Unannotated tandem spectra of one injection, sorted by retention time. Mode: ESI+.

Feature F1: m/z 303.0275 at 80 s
> 172.9785 4,
> 188.2223 2,
> 190.0047 4,
> 190.9883 35,
> 200.9729 11,
> 218.9586 4,
> 218.9833 100,
> 233.0103 38

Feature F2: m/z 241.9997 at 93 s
> 84.9596 3,
> 134.9988 12,
> 153.0095 10,
> 162.9938 28,
> 172.9789 2,
> 190.9887 100,
> 200.9735 2,
> 218.9836 95

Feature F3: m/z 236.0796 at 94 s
> 112.9666 1,
> 149.0110 30,
> 162.0427 100,
> 177.0662 22,
> 236.0802 1

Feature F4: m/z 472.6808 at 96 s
> 164.4728 3,
> 173.4968 10,
> 173.5138 30,
> 173.5245 7,
> 212.8423 100,
> 278.1452 3,
> 386.7230 30

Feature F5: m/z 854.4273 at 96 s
> 149.0690 2,
> 175.1194 2,
> 196.8684 3,
> 197.8110 2,
> 212.8421 99,
> 214.8408 4,
> 370.7475 100,
> 370.8006 3,
> 386.7210 49,
> 528.6558 3,
> 544.6259 41,
> 560.5989 4,
> 718.5038 4

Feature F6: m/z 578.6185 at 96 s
> 119.8685 9,
> 212.8419 100,
> 214.8393 27,
> 386.7226 12

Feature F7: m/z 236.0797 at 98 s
> 149.0109 26,
> 162.0427 100,
> 177.0661 17,
> 220.0046 1,
> 236.0796 2

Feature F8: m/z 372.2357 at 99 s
> 95.0599 36,
> 154.1335 100,
> 175.1186 6,
> 198.1234 74

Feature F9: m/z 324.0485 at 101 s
> 141.9850 5,
> 161.9948 100,
> 173.5004 31,
> 173.5196 19

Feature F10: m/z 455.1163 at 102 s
> 94.9565 2,
> 112.8952 100,
> 125.0913 3,
> 208.9723 27,
> 210.9699 9,
> 212.1767 3,
> 455.1155 17

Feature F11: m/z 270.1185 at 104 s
> 90.0546 21,
> 93.1274 6,
> 104.1065 100,
> 196.7956 5

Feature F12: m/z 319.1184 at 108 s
> 86.0960 1,
> 104.1065 37,
> 136.0614 20,
> 184.0637 100

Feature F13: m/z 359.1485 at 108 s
> 84.0804 2,
> 86.0965 3,
> 104.1065 25,
> 105.9399 1,
> 116.0701 2,
> 129.1016 2,
> 130.0862 3,
> 130.0962 2,
> 130.1220 3,
> 145.1722 2,
> 147.1128 3,
> 157.1340 2,
> 174.0866 3,
> 175.1186 3,
> 176.0909 8,
> 176.1036 7,
> 176.1278 23,
> 184.0635 100,
> 185.0665 2,
> 185.1639 2,
> 188.1798 2,
> 288.1986 2

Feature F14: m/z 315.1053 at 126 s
> 107.0487 5,
> 178.1151 5,
> 206.9585 6,
> 315.1051 100

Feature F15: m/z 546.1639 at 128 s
> 120.0803 100,
> 129.1015 6,
> 166.0859 96,
> 330.3433 4

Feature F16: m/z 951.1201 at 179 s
> 96.9554 2,
> 120.0787 2,
> 141.9169 2,
> 202.1066 3,
> 283.1397 2,
> 344.0666 6,
> 362.0773 18,
> 403.0925 10,
> 456.1183 6,
> 474.1298 17,
> 492.1397 100,
> 534.6601 2,
> 593.2137 2

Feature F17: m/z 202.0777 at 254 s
> 86.0960 100,
> 132.1015 15,
> 155.1452 4,
> 168.1919 4

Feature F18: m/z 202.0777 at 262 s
> 86.0960 100,
> 132.1015 14,
> 177.9408 2,
> 202.0770 3

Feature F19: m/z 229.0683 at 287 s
> 86.0959 88,
> 116.0700 100,
> 128.2773 5,
> 173.5122 22,
> 175.7297 6,
> 203.9414 5

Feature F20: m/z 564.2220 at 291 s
> 122.9265 5,
> 160.0059 9,
> 198.0215 100,
> 252.0687 22,
> 270.0793 49,
> 384.1615 10,
> 402.1670 8

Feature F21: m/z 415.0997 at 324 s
> 82.3570 5,
> 164.0161 12,
> 173.5060 15,
> 190.0316 36,
> 205.7219 6,
> 236.0372 100

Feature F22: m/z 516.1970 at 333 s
> 118.0649 4,
> 144.0804 5,
> 146.0598 13,
> 159.0917 3,
> 188.0705 100,
> 205.0971 7,
> 370.8556 2

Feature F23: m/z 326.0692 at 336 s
> 81.9382 6,
> 148.4125 6,
> 148.5191 11,
> 159.0435 100,
> 173.5075 17,
> 220.3729 5,
> 221.2234 6,
> 268.5915 6

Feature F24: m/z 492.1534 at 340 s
> 88.0389 100,
> 151.0202 3,
> 177.0544 4,
> 179.0162 4,
> 192.0780 14,
> 193.0313 17,
> 194.0938 6,
> 211.0421 6,
> 223.0426 11,
> 225.0576 70

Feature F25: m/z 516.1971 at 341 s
> 115.0535 1,
> 118.0647 8,
> 127.0913 1,
> 132.0806 3,
> 143.0728 2,
> 144.0806 4,
> 146.0598 18,
> 159.0916 4,
> 188.0705 100,
> 205.0971 6,
> 247.0395 2,
> 291.9851 1,
> 484.4553 1

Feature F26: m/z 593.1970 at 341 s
> 99.9336 3,
> 118.0646 3,
> 146.0598 11,
> 155.0694 3,
> 165.9219 3,
> 188.0705 100,
> 205.0966 10,
> 227.0926 4,
> 269.0811 18,
> 469.9254 3

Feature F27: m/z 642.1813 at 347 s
> 123.0435 23,
> 132.0439 100,
> 133.0471 6,
> 158.9962 36,
> 177.0072 20,
> 209.0787 7,
> 219.0172 52,
> 237.0269 9,
> 278.2741 4,
> 290.0338 37,
> 350.0577 7,
> 368.0654 42,
> 410.0760 13

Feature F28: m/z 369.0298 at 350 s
> 89.0379 5,
> 117.0331 11,
> 145.0280 60,
> 149.0593 5,
> 160.0661 3,
> 166.9816 6,
> 177.0541 100,
> 183.1499 4,
> 208.9910 4,
> 224.9865 6,
> 242.9978 17,
> 266.9978 21,
> 275.2082 6,
> 278.9982 7,
> 281.0143 5,
> 285.0068 5,
> 293.0138 17,
> 309.0078 6,
> 321.0085 12,
> 328.8534 4,
> 351.0195 9,
> 369.0303 43

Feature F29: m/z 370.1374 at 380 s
> 121.0280 100,
> 150.8278 5,
> 166.5393 4,
> 173.4988 20,
> 173.5172 29,
> 184.9392 5

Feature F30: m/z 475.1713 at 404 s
> 147.0437 100,
> 155.0699 8,
> 373.9464 7,
> 423.7698 6

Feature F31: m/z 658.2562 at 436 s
> 85.0281 3,
> 97.0281 3,
> 120.0668 3,
> 127.0385 5,
> 136.0613 20,
> 145.0494 4,
> 202.1081 22,
> 220.1190 100,
> 470.3495 3,
> 526.2161 15,
> 579.9990 3

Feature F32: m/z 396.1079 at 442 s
> 115.9750 3,
> 297.0743 10,
> 309.0751 100,
> 335.0912 41,
> 351.0858 57,
> 396.1067 25

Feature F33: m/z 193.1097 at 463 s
> 102.4265 5,
> 106.0726 6,
> 107.0485 23,
> 135.0435 100,
> 173.4978 21,
> 173.5172 35

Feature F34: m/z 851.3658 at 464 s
> 101.9656 2,
> 155.8819 2,
> 173.1327 6,
> 191.1426 5,
> 203.0522 100,
> 238.7744 2,
> 331.3647 2,
> 393.1886 40,
> 393.2438 4,
> 437.1147 4,
> 437.1787 47,
> 491.9923 2

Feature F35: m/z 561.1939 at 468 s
> 103.9694 21,
> 203.8192 16,
> 251.8656 18,
> 268.7198 15,
> 304.7678 15,
> 351.1051 24,
> 352.8662 20,
> 365.1222 30,
> 399.1411 72,
> 519.7276 18,
> 561.1957 100

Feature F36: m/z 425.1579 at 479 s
> 84.0640 3,
> 108.1334 4,
> 110.0705 5,
> 115.0461 4,
> 118.0650 4,
> 132.0443 9,
> 132.0803 15,
> 142.0652 5,
> 156.0771 5,
> 160.0753 100,
> 178.0860 6,
> 238.7985 4,
> 416.2563 4

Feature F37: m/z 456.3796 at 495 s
> 86.0962 4,
> 111.1161 3,
> 234.1853 5,
> 288.2313 7,
> 294.0494 8,
> 314.2463 9,
> 331.2747 8,
> 332.2581 100,
> 334.2740 20,
> 349.2845 6,
> 350.2686 40,
> 403.3317 31,
> 420.3579 4,
> 421.3423 9

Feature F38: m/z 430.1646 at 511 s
> 86.0956 5,
> 98.0595 8,
> 137.0228 6,
> 160.0058 32,
> 182.0260 8,
> 198.0215 100,
> 214.0532 8,
> 241.1655 3,
> 252.0689 9,
> 299.0565 6,
> 308.7202 4

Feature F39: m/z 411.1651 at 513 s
> 86.0959 6,
> 124.9993 4,
> 184.0730 100,
> 203.1056 5,
> 204.1100 10,
> 223.8411 2,
> 231.0990 3,
> 232.1041 6,
> 249.1120 2,
> 250.1159 4,
> 263.3088 2,
> 297.0760 16,
> 321.1478 2

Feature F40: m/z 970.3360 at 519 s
> 153.0182 2,
> 154.0494 1,
> 180.0287 6,
> 222.0581 4,
> 248.0375 4,
> 268.0637 4,
> 294.0424 4,
> 299.0007 3,
> 315.0303 2,
> 316.0034 9,
> 324.0618 1,
> 331.0266 100,
> 333.0418 10,
> 356.0586 4,
> 356.9925 1,
> 357.0423 21,
> 359.0579 4,
> 374.0683 7,
> 375.0526 18,
> 403.0476 6,
> 420.0741 81

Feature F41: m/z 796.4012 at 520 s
> 86.0962 5,
> 191.1428 5,
> 199.1803 8,
> 209.1526 9,
> 214.0863 10,
> 223.0905 31,
> 246.1374 13,
> 255.1425 13,
> 267.1426 12,
> 279.9546 4,
> 283.1215 5,
> 295.1110 6,
> 318.1604 11,
> 325.1364 5,
> 327.1199 5,
> 327.1638 100,
> 327.6647 14,
> 348.1698 23,
> 408.1906 39,
> 408.6931 9,
> 427.1623 14,
> 729.2852 4

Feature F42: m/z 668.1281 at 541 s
> 86.0968 5,
> 146.1054 5,
> 161.0425 5,
> 179.1038 5,
> 180.0294 7,
> 219.7524 6,
> 274.7831 5,
> 316.0036 10,
> 331.0269 100,
> 333.0416 9,
> 357.0432 26,
> 373.8515 5,
> 375.0547 12,
> 420.0738 25,
> 645.3420 5

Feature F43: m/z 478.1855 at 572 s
> 86.0957 5,
> 91.9260 3,
> 105.0119 3,
> 123.1132 4,
> 151.0386 90,
> 199.1800 5,
> 203.0711 4,
> 317.0656 100,
> 382.1407 4

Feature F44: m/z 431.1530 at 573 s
> 183.0986 12,
> 239.9595 3,
> 269.0807 100,
> 271.0421 14

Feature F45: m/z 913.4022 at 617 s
> 90.9652 2,
> 146.1642 2,
> 223.2389 2,
> 249.1447 5,
> 293.1037 2,
> 293.1363 14,
> 311.1473 3,
> 329.0867 3,
> 353.1573 9,
> 395.2010 3,
> 397.1469 43,
> 477.2469 21,
> 539.2463 100

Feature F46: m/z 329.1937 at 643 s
> 117.6113 6,
> 170.1529 12,
> 173.5011 41,
> 173.5197 24,
> 209.3136 6,
> 329.1933 100

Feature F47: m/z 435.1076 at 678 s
> 114.0040 5,
> 181.0894 5,
> 193.0516 5,
> 203.1547 5,
> 208.9799 5,
> 241.0485 14,
> 270.0525 15,
> 282.0516 13,
> 335.3090 5,
> 402.0705 6,
> 403.0801 14,
> 435.1079 100

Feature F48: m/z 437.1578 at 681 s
> 105.9798 6,
> 107.0849 8,
> 110.1439 5,
> 119.0848 12,
> 133.1004 8,
> 159.1160 11,
> 178.1096 6,
> 187.1471 11,
> 191.1785 7,
> 199.1486 7,
> 201.1629 11,
> 250.8661 6,
> 282.9309 7,
> 411.2262 7,
> 437.1592 100

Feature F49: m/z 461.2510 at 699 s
> 259.7522 3,
> 299.0915 51,
> 409.2108 4,
> 461.2509 100

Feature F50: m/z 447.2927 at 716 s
> 285.0750 12,
> 317.7186 1,
> 447.2924 100

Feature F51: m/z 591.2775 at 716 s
> 103.0142 7,
> 245.0634 19,
> 254.0253 6,
> 271.0400 8,
> 289.0530 55,
> 327.3797 7,
> 505.2768 24,
> 517.2772 12,
> 529.2839 10,
> 547.2880 100,
> 591.2797 59

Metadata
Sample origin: Sorghum bicolor
Mass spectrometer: Orbitrap Fusion
Preparation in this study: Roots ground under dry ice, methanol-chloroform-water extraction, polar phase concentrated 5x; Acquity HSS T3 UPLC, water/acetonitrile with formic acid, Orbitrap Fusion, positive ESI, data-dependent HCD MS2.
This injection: strain: accession PI29; method: HSS T3 reversed-phase LC, positive ESI, Orbitrap Fusion; material: root
Project: Sorghum Root Metabolomics
